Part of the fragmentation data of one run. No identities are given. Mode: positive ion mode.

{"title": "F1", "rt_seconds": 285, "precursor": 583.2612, "peaks": [[142.9409,1023],[199.0177,960],[217.0271,1503],[269.1473,1148],[285.1167,939],[297.1246,4385],[298.1279,1086],[343.1684,1107],[538.8475,919],[583.2575,10000]]}

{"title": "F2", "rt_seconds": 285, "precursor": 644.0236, "peaks": [[173.9860,9023],[210.9291,7317],[213.0150,10000],[246.9955,6830],[289.0997,7803],[394.1378,8046],[429.3396,8046],[577.6672,9514],[582.2643,6830],[622.0252,8046]]}

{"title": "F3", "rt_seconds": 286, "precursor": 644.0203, "peaks": [[142.9418,1565],[255.1139,956],[311.1990,782],[425.3994,1333],[483.4639,928],[546.2156,812],[558.0564,840],[579.0507,986],[641.0043,782],[644.0156,10000]]}

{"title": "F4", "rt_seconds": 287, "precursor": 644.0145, "peaks": [[115.9657,7045],[150.0640,7499],[178.0586,9092],[223.1580,6591],[252.1636,10000],[263.0149,7045],[389.1809,7499],[396.4234,7045],[444.8014,7726],[602.0172,6818]]}

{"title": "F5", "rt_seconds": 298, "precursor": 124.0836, "peaks": [[84.0420,668],[84.9596,326],[107.0586,373],[124.0867,10000]]}

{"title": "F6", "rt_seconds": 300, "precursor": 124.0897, "peaks": [[106.0330,905],[108.0632,553],[124.0868,10000]]}

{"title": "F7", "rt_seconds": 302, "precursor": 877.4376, "peaks": [[127.0337,877],[141.1289,936],[288.9177,906],[309.1096,994],[344.9082,1725],[381.0975,936],[463.5422,1024],[697.7620,965],[721.0101,906],[877.4344,10000]]}

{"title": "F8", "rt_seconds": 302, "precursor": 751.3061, "peaks": [[119.0879,546],[335.1630,514],[437.1944,10000],[438.1949,4189],[439.2043,1124],[489.2243,498],[547.2613,562],[598.2352,562],[650.9639,610],[684.0783,482]]}

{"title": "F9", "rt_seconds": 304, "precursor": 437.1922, "peaks": [[80.9474,387],[87.0423,414],[231.0500,494],[360.6677,374],[362.6674,441],[366.0782,387],[434.2637,374],[435.2976,494],[435.3586,374],[437.1955,10000]]}

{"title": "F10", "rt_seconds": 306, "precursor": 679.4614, "peaks": [[145.0586,1133],[189.9636,906],[219.1790,906],[261.2204,1729],[337.0763,1274],[337.1045,1501],[353.2655,1699],[365.1319,1530],[589.8309,1105],[679.4689,10000]]}

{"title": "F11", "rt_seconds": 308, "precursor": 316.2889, "peaks": [[105.0362,751],[123.1133,694],[149.0592,10000],[150.0645,1088],[189.1132,600],[227.0830,619],[279.2346,844],[280.2540,807],[298.2672,1295],[316.2850,4802]]}

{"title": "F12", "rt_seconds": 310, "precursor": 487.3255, "peaks": [[112.9903,987],[159.0088,987],[162.1103,1547],[312.1207,1020],[327.1161,1020],[433.0322,1118],[443.0245,1250],[454.2771,1184],[485.3027,1481],[487.3246,10000]]}

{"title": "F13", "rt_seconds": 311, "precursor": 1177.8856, "peaks": [[275.2020,224],[339.2688,288],[357.2796,10000],[358.2828,2462],[359.2857,326],[375.2891,981],[376.2924,227],[785.5924,2915],[786.5972,1788],[787.5979,439]]}

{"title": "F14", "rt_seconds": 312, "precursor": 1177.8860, "peaks": [[175.1483,272],[339.2717,232],[357.2795,10000],[358.2834,2494],[359.2887,386],[375.2897,1157],[393.2972,232],[785.5914,3628],[786.5955,1561],[787.6027,367]]}

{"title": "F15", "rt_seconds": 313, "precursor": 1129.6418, "peaks": [[127.1117,2091],[129.0555,1681],[255.1611,6919],[255.2336,2371],[273.1707,10000],[274.1767,1875],[293.1219,3665],[383.2082,1681],[419.2260,2263],[565.2788,1573]]}

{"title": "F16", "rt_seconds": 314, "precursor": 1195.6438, "peaks": [[326.1474,1093],[400.1846,980],[415.2798,1261],[433.2903,1177],[482.1590,1064],[642.2469,1008],[746.5987,980],[761.3398,1121],[1066.5638,1149],[1195.6385,10000]]}

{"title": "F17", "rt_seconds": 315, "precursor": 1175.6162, "peaks": [[155.1404,1688],[219.2119,1115],[249.0715,1210],[283.1946,2898],[301.2051,10000],[447.2803,2357],[541.8629,1179],[1029.5575,1179],[1130.1951,1179],[1175.6218,5796]]}

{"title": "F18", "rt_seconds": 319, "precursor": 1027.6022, "peaks": [[129.0545,973],[155.1438,2168],[255.2292,1823],[283.1918,7896],[284.1882,1010],[293.1183,875],[301.2029,10000],[302.2069,1934],[447.2589,1404],[448.2579,887]]}

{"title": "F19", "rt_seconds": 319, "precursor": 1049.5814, "peaks": [[85.0326,689],[301.2035,1437],[457.2805,1495],[469.2352,1422],[603.3411,572],[615.3076,1349],[795.3596,733],[821.8915,587],[903.5174,733],[1049.5889,10000]]}

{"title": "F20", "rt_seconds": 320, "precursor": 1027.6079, "peaks": [[155.1422,2776],[156.1490,916],[255.2317,2028],[273.2412,1004],[283.1899,7588],[284.1927,748],[301.2021,10000],[302.2040,1083],[411.2372,787],[447.2592,2942]]}

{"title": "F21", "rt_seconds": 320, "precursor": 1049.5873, "peaks": [[255.2296,686],[302.1862,706],[457.2721,941],[593.1141,608],[603.3452,1235],[615.2817,1020],[679.1239,765],[904.5201,1137],[1035.5748,686],[1049.5852,10000]]}

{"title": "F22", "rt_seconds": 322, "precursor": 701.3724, "peaks": [[184.0754,680],[320.1429,450],[324.1008,373],[339.2576,406],[359.6762,461],[372.7445,395],[387.9717,417],[622.0379,373],[644.0186,1129],[701.3705,10000]]}

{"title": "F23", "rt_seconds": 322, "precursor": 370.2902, "peaks": [[85.0267,10000],[105.0697,2812],[165.1576,3021],[191.1776,4167],[229.9227,4481],[253.0289,2917],[260.0505,2708],[268.2611,5833],[304.1978,3125],[329.2010,3647]]}

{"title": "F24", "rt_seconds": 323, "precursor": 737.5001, "peaks": [[114.0531,442],[184.0712,2155],[217.1378,542],[235.8859,913],[328.9128,528],[370.0932,485],[457.3059,514],[538.9014,457],[681.8144,485],[737.5050,10000]]}

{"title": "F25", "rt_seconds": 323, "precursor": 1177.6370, "peaks": [[120.0806,927],[185.0836,815],[441.2667,955],[587.3396,927],[759.3480,1293],[760.3457,1096],[793.2759,1236],[905.3918,843],[1032.5646,899],[1177.6263,10000]]}

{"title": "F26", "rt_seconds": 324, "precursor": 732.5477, "peaks": [[118.0962,1852],[131.0048,1852],[184.0734,6963],[247.1261,2074],[362.9278,2074],[550.1877,2371],[693.3301,2593],[700.3649,2222],[715.5450,2000],[732.5542,10000]]}

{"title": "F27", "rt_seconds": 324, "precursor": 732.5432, "peaks": [[117.0894,10000],[175.1339,5998],[184.0766,5543],[250.9856,4816],[282.0215,2817],[371.2497,3816],[478.3093,3181],[604.9960,2907],[611.3568,3363],[673.8735,2726]]}

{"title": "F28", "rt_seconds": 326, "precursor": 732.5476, "peaks": [[117.0892,7920],[184.0710,8726],[189.1096,2483],[233.1754,2686],[271.1696,2349],[337.1454,2013],[350.2670,2214],[450.0670,2214],[465.3298,2751],[732.5430,10000]]}

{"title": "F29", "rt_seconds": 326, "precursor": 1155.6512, "peaks": [[153.1264,1381],[255.2332,2783],[281.1757,5059],[283.1875,1488],[293.1271,1359],[299.1850,10000],[300.1888,1459],[301.2054,2096],[427.2332,1338],[445.2440,2432]]}

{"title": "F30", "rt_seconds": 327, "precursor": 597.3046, "peaks": [[85.0279,10000],[129.0529,4729],[147.0653,2551],[234.9979,1190],[293.1826,1190],[312.1964,1190],[329.1945,1735],[373.1555,1632],[457.2523,1259],[597.3020,2177]]}

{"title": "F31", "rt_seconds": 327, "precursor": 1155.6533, "peaks": [[255.2329,1561],[257.1017,1420],[281.1749,3943],[282.1791,1049],[283.1894,3101],[293.1198,1183],[299.1859,10000],[300.1894,1381],[301.1995,3044],[445.2465,2137]]}

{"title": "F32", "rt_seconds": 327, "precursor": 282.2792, "peaks": [[88.0283,1096],[104.9573,1096],[113.0618,959],[135.1181,1472],[161.1291,993],[167.1630,1986],[193.1250,925],[264.2673,1576],[265.2504,959],[282.2818,10000]]}

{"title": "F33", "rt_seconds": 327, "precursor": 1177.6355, "peaks": [[281.1748,831],[299.1895,1030],[301.1952,761],[441.2815,703],[442.2897,480],[613.2870,562],[759.3487,750],[760.3414,586],[1175.6556,597],[1177.6284,10000]]}

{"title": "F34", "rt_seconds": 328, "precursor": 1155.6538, "peaks": [[129.0579,3198],[255.2317,4099],[281.1761,6338],[283.1873,4854],[293.1321,2296],[299.1839,10000],[301.2015,6919],[302.2095,1948],[365.2716,1860],[445.2423,2993]]}

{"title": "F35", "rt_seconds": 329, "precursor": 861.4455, "peaks": [[239.0860,300],[281.1749,261],[295.0173,235],[299.1854,254],[303.1227,235],[363.6915,313],[548.3974,235],[715.3869,332],[776.3658,235],[861.4471,10000]]}

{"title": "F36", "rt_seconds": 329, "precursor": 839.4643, "peaks": [[111.0438,3845],[219.2068,2610],[237.2212,4849],[293.1343,2676],[365.2688,3879],[383.2827,10000],[384.2807,2374],[401.2876,9365],[402.2892,5854],[529.3400,3645]]}

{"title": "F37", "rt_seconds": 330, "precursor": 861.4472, "peaks": [[111.0417,630],[283.1961,630],[301.2048,720],[398.1473,510],[448.9015,525],[680.5487,585],[716.3797,750],[735.2067,540],[814.1030,555],[861.4475,10000]]}

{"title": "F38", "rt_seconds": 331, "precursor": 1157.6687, "peaks": [[255.2355,769],[283.1926,5020],[284.1928,993],[293.1210,1175],[301.2008,10000],[302.2053,2206],[411.2313,786],[447.2594,2396],[448.2676,753],[593.3212,1091]]}

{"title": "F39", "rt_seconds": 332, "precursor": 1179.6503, "peaks": [[283.1879,1054],[301.2023,512],[302.1990,582],[329.1976,542],[441.2752,1345],[761.3483,1165],[1033.5981,974],[1034.5895,572],[1177.6449,753],[1179.6527,10000]]}

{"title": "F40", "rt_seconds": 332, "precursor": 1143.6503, "peaks": [[155.1422,1753],[239.0927,1277],[255.2327,1346],[273.2431,1880],[283.1903,10000],[284.1907,1360],[301.2034,6816],[302.2059,1964],[419.3018,1248],[447.2495,2047]]}

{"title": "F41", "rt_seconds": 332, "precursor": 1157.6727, "peaks": [[155.1421,1294],[239.0922,1543],[257.1033,1000],[283.1909,8911],[293.1285,1076],[301.1999,10000],[302.2045,2185],[412.2444,945],[419.3051,978],[447.2585,3196]]}

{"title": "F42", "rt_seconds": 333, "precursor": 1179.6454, "peaks": [[411.2325,673],[441.2854,1565],[444.2296,657],[475.2377,595],[740.3864,641],[760.3542,782],[761.3554,1331],[1033.5911,735],[1177.6337,829],[1179.6519,10000]]}

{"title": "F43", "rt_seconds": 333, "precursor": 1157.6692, "peaks": [[155.1416,1898],[239.0890,796],[255.2323,1063],[283.1917,4485],[293.1249,702],[301.2008,10000],[302.2063,1562],[411.2367,770],[419.3013,749],[447.2571,3323]]}

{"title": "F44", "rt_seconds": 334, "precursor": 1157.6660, "peaks": [[155.1432,1037],[239.0913,703],[255.2320,1114],[283.1906,5967],[284.1939,888],[301.2020,10000],[302.2053,1949],[411.2363,825],[447.2603,2744],[593.3142,833]]}

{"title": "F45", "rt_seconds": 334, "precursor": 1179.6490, "peaks": [[283.1909,519],[284.1996,424],[301.2031,428],[441.2866,1020],[442.2858,576],[587.3436,538],[761.3590,1296],[908.4125,421],[1033.6002,587],[1179.6525,10000]]}

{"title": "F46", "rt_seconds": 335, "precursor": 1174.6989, "peaks": [[129.0547,2634],[155.1429,1781],[283.1917,10000],[301.2024,7476],[411.2379,3247],[441.2809,2449],[447.2620,2913],[615.2940,2115],[761.3574,4880],[1174.6837,2654]]}

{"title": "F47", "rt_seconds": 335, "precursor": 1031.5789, "peaks": [[155.1433,1671],[281.1765,1218],[301.1992,3625],[315.1058,1954],[379.2017,1161],[441.2874,3938],[483.3059,1274],[587.3184,1274],[613.2811,1757],[1031.5710,10000]]}

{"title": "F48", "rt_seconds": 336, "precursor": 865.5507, "peaks": [[85.0278,1420],[129.0563,2101],[155.1437,4475],[239.0952,1070],[281.1758,1343],[283.1877,5566],[299.1866,1070],[301.2003,10000],[365.2722,1168],[430.2615,973]]}

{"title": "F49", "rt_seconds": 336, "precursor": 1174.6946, "peaks": [[147.0637,1564],[155.1421,1708],[283.1907,10000],[293.1248,1729],[301.2003,8086],[302.2070,1605],[411.2486,2017],[441.2834,2839],[761.3562,2964],[1033.5835,2510]]}

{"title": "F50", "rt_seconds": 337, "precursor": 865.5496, "peaks": [[111.0421,977],[129.0533,751],[155.1432,3650],[255.2297,928],[283.1908,5967],[284.1916,885],[301.2023,10000],[302.2050,1740],[447.2520,787],[575.3024,903]]}

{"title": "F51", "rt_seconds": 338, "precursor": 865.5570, "peaks": [[83.0490,876],[129.0570,1142],[155.1427,5146],[255.2336,1519],[283.1906,10000],[284.1924,1486],[301.2013,9590],[302.2055,2350],[447.2592,1963],[575.3021,987]]}

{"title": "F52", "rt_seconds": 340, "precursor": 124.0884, "peaks": [[83.0617,468],[90.9419,331],[100.9457,351],[124.0872,10000]]}

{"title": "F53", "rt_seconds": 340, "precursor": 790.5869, "peaks": [[117.0925,5215],[184.0750,2515],[203.0203,1595],[247.1508,1841],[327.1701,1656],[519.2203,1656],[520.2587,1718],[625.3649,1656],[787.0977,1656],[790.5804,10000]]}

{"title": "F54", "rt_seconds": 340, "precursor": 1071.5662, "peaks": [[199.0963,5181],[217.1083,10000],[231.1212,1016],[363.1664,1693],[383.2783,1381],[599.3836,911],[652.1037,989],[700.8120,911],[928.4325,911],[1053.5648,938]]}

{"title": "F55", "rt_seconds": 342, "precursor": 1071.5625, "peaks": [[129.0544,939],[199.0962,7700],[200.1005,1096],[217.1074,10000],[218.1152,791],[363.1664,824],[365.2692,576],[383.2788,1063],[545.3357,626],[761.4455,667]]}

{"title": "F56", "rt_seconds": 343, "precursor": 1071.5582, "peaks": [[129.0551,887],[199.0965,5645],[200.0960,1005],[217.1071,10000],[218.1113,1331],[327.1447,915],[363.1674,2312],[383.2819,1262],[401.2938,903],[545.3353,752]]}

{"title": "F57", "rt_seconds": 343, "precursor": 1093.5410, "peaks": [[85.0277,489],[199.0953,1522],[363.2030,419],[718.1715,419],[754.9893,461],[947.4810,810],[1055.5745,1355],[1056.5399,447],[1090.5907,559],[1093.5405,10000]]}

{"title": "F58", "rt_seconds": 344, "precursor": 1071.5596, "peaks": [[199.0915,1902],[217.1076,10000],[259.0949,1196],[293.1107,1350],[327.1454,1442],[363.1671,1074],[408.1270,1043],[460.1984,951],[545.3212,1381],[724.6071,1104]]}

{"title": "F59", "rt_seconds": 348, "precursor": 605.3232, "peaks": [[267.0499,978],[329.2050,1394],[342.3263,978],[345.1916,758],[351.0368,734],[427.2074,782],[458.2448,709],[526.7386,807],[527.2856,734],[603.4078,10000]]}

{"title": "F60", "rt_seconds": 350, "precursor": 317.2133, "peaks": [[103.0401,632],[105.0208,813],[146.9989,753],[149.0131,693],[149.0603,10000],[150.0724,1054],[281.0912,873],[301.1263,1085],[302.0493,753],[315.1985,783]]}

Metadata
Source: Homo sapiens
Mass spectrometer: impact
Material: feces
Extract: ethanol-water (9:1)
Method: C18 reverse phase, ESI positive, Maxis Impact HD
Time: day 12
Clinical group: healthy
Title: Malawi Legume Study
Accession: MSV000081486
